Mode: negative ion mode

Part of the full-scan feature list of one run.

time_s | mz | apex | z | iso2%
982 | 437.306 | 1.1e1 | - | -
982 | 184.865 | 4.4e1 | - | -
982 | 197.815 | 1.1e1 | - | -
982 | 457.309 | 9.1e0 | - | -
982 | 142.931 | 6.3e0 | - | -
982 | 832.375 | 5.1e0 | - | -
983 | 160.845 | 9.1e0 | - | -
983 | 168.988 | 8.1e0 | - | -
983 | 691.534 | 2.6e1 | - | -
983 | 902.665 | 2.1e1 | - | -
983 | 145.927 | 8.1e0 | - | -
984 | 202.863 | 1.8e1 | - | -
984 | 126.934 | 7.1e0 | - | -
984 | 102.931 | 1.7e1 | - | -
984 | 135.896 | 1.4e1 | - | -
984 | 182.988 | 1.1e1 | - | -
985 | 667.513 | 1.7e1 | - | -
985 | 118.898 | 1.2e1 | - | -
985 | 125.932 | 2.5e1 | - | -
985 | 451.333 | 2.1e1 | - | -
985 | 216.855 | 2.1e1 | - | -
986 | 585.437 | 6.1e0 | - | -
986 | 889.698 | 5.1e0 | - | -
986 | 299.769 | 1.0e1 | - | -
987 | 717.551 | 1.4e1 | - | -
988 | 757.412 | 4.3e1 | - | -
988 | 901.681 | 3.9e1 | - | -
988 | 339.196 | 1.2e1 | - | -
988 | 150.892 | 9.1e0 | - | -
988 | 696.532 | 8.6e0 | - | -
988 | 713.178 | 3.1e1 | - | -
988 | 325.182 | 2.4e1 | - | -
988 | 118.904 | 1.9e1 | - | -
988 | 758.430 | 1.8e1 | - | -
988 | 274.788 | 8.1e0 | - | -
988 | 169.877 | 7.1e0 | - | -
989 | 714.195 | 1.6e1 | - | -
989 | 222.846 | 1.5e1 | - | -
989 | 201.858 | 4.3e1 | - | -
989 | 697.497 | 1.1e1 | - | -
989 | 160.842 | 1.0e1 | - | -
990 | 714.183 | 1.8e1 | - | -
990 | 406.269 | 2.7e1 | - | -
990 | 691.545 | 2.5e1 | - | -
990 | 132.914 | 1.3e1 | - | -
990 | 715.491 | 1.1e1 | - | -
991 | 682.514 | 1.1e1 | - | -
991 | 185.864 | 8.1e0 | - | -
991 | 164.838 | 6.1e0 | - | -
991 | 424.316 | 4.9e0 | - | -
991 | 125.925 | 2.9e1 | - | -
992 | 573.425 | 4.4e1 | - | -
992 | 120.996 | 2.3e1 | - | -
992 | 926.229 | 1.9e1 | - | -
992 | 102.932 | 1.5e1 | - | -
992 | 887.658 | 1.2e1 | - | -
992 | 1001.273 | 1.2e1 | - | -
992 | 466.331 | 1.0e1 | - | -
992 | 637.159 | 9.1e0 | - | -
992 | 510.336 | 7.3e0 | - | -
992 | 250.137 | 7.1e0 | - | -
992 | 496.330 | 2.1e1 | - | -
992 | 728.492 | 8.1e0 | - | -
993 | 467.314 | 1.8e1 | - | -
993 | 283.790 | 7.1e0 | - | -
994 | 293.176 | 2.9e1 | - | -
994 | 585.393 | 7.1e0 | - | -
994 | 123.905 | 6.1e0 | - | -
994 | 234.821 | 4.4e1 | - | -
994 | 714.176 | 1.8e1 | - | -
994 | 479.309 | 1.3e1 | - | -
994 | 132.872 | 1.1e1 | - | -
994 | 645.539 | 1.0e1 | - | -
995 | 888.697 | 8.1e0 | - | -
995 | 1002.335 | 7.1e0 | - | -
995 | 263.167 | 2.7e1 | - | -
995 | 135.897 | 1.3e1 | - | -
996 | 691.525 | 2.7e1 | - | -
996 | 485.289 | 2.6e1 | - | -
996 | 468.356 | 2.2e1 | - | -
996 | 220.824 | 1.5e1 | - | -
998 | 763.570 | 2.8e1 | - | -
998 | 711.482 | 1.5e1 | - | -
998 | 449.331 | 1.2e1 | - | -
998 | 218.822 | 3.6e1 | - | -
998 | 805.614 | 1.9e1 | - | -
998 | 202.857 | 1.2e1 | - | -
998 | 265.155 | 7.1e0 | - | -
998 | 805.185 | 6.1e0 | - | -
999 | 406.262 | 2.2e1 | - | -
999 | 915.681 | 9.8e0 | - | -
999 | 925.215 | 3.1e1 | - | -
1000 | 182.993 | 1.4e1 | - | -
1000 | 132.990 | 1.1e1 | - | -
1000 | 717.590 | 9.7e0 | - | -
1001 | 681.513 | 2.5e1 | - | -
1001 | 692.536 | 1.8e1 | - | -
1001 | 888.690 | 8.1e0 | - | -
1001 | 201.855 | 2.9e1 | - | -
1001 | 197.809 | 6.1e0 | - | -
1002 | 713.177 | 2.9e1 | - | -
1002 | 125.928 | 2.5e1 | - | -
1002 | 684.517 | 2.3e1 | - | -
1002 | 467.320 | 2.5e1 | - | -
1002 | 178.850 | 1.1e1 | - | -
1002 | 235.823 | 1.0e1 | - | -
1002 | 137.893 | 1.0e1 | - | -
1002 | 118.898 | 9.6e0 | - | -
1002 | 524.347 | 6.1e0 | - | -
1002 | 505.328 | 4.1e0 | - | -
1003 | 759.610 | 8.1e0 | - | -
1003 | 901.682 | 2.5e1 | - | -
1003 | 926.222 | 1.8e1 | - | -
1004 | 406.268 | 2.4e1 | - | -
1004 | 763.574 | 3.4e1 | - | -
1004 | 682.550 | 1.0e1 | - | -
1005 | 627.425 | 1.1e1 | - | -
1005 | 176.846 | 7.1e0 | - | -
1005 | 441.253 | 7.1e0 | - | -
1006 | 683.503 | 3.9e1 | - | -
1006 | 1001.252 | 1.6e1 | - | -
1006 | 807.599 | 1.0e1 | - | -
1007 | 915.612 | 2.9e1 | - | -
1007 | 263.168 | 2.5e1 | - | -
1007 | 699.502 | 1.7e1 | - | -
1007 | 102.934 | 1.4e1 | - | -
1007 | 114.933 | 1.1e1 | - | -
1007 | 235.824 | 8.4e0 | - | -
1008 | 684.508 | 2.1e1 | - | -
1008 | 125.929 | 1.3e1 | - | -
1008 | 668.545 | 6.1e0 | - | -
1009 | 495.319 | 2.2e1 | - | -
1009 | 926.225 | 2.0e1 | - | -
1009 | 339.186 | 8.2e0 | - | -
1009 | 239.065 | 8.1e0 | - | -
1010 | 132.993 | 8.3e0 | - | -
1010 | 145.922 | 7.1e0 | - | -
1010 | 218.825 | 3.2e1 | - | -
1010 | 573.428 | 2.0e1 | - | -
1010 | 102.937 | 1.2e1 | - | -
1010 | 887.679 | 1.2e1 | - | -
1010 | 176.847 | 9.1e0 | - | -
1011 | 719.556 | 1.8e1 | - | -
1011 | 118.899 | 1.2e1 | - | -
1011 | 572.417 | 2.7e1 | - | -
1011 | 182.985 | 2.0e1 | - | -
1011 | 682.541 | 1.0e1 | - | -
1012 | 501.136 | 8.0e0 | - | -
1012 | 234.821 | 3.7e1 | - | -
1012 | 452.326 | 3.3e1 | - | -
1012 | 714.176 | 1.6e1 | - | -
1012 | 339.196 | 1.3e1 | - | -
1012 | 125.931 | 1.0e1 | - | -
1013 | 485.283 | 3.0e1 | - | -
1013 | 481.343 | 3.4e1 | - | -
1013 | 135.896 | 2.6e1 | - | -
1013 | 557.372 | 1.1e1 | - | -
1014 | 925.223 | 2.7e1 | - | -
1014 | 132.868 | 1.2e1 | - | -
1014 | 637.150 | 1.2e1 | - | -
1014 | 168.987 | 5.1e0 | - | -
1014 | 713.177 | 2.8e1 | - | -
1014 | 467.325 | 2.8e1 | - | -
1014 | 235.821 | 1.1e1 | - | -
1015 | 167.867 | 4.6e0 | - | -
1015 | 691.542 | 3.3e1 | - | -
1015 | 806.626 | 2.1e1 | - | -
1015 | 765.581 | 1.6e1 | - | -
1015 | 256.083 | 7.1e0 | - | -
1015 | 1133.837 | 6.1e0 | - | -
1016 | 763.570 | 2.9e1 | - | -
1016 | 577.442 | 2.7e1 | 1 | -
1016 | 263.163 | 2.2e1 | - | -
1016 | 114.934 | 1.3e1 | - | -
1016 | 718.957 | 7.9e0 | - | -
1016 | 701.494 | 7.2e0 | - | -
1017 | 182.988 | 1.5e1 | - | -
1017 | 807.629 | 7.1e0 | - | -
1017 | 569.419 | 1.3e1 | - | -
1018 | 573.426 | 1.4e1 | - | -
1018 | 681.518 | 2.2e1 | - | -
1018 | 902.667 | 2.1e1 | - | -
1018 | 132.895 | 1.5e1 | - | -
1019 | 125.926 | 1.7e1 | - | -
1019 | 523.338 | 1.6e1 | - | -
1019 | 118.927 | 1.2e1 | - | -
1019 | 925.231 | 2.6e1 | - | -
1020 | 485.290 | 3.0e1 | - | -
1020 | 645.520 | 1.5e1 | - | -
1020 | 903.697 | 9.1e0 | - | -
1020 | 755.536 | 6.1e0 | - | -
1020 | 713.184 | 3.3e1 | - | -
1020 | 683.501 | 3.2e1 | - | -
1020 | 183.854 | 5.1e0 | - | -
1020 | 735.164 | 4.1e0 | - | -
1021 | 692.533 | 2.0e1 | - | -
1021 | 543.383 | 6.2e0 | - | -
1021 | 293.176 | 1.8e1 | - | -
1021 | 655.465 | 1.2e1 | - | -
1022 | 692.544 | 2.5e1 | - | -
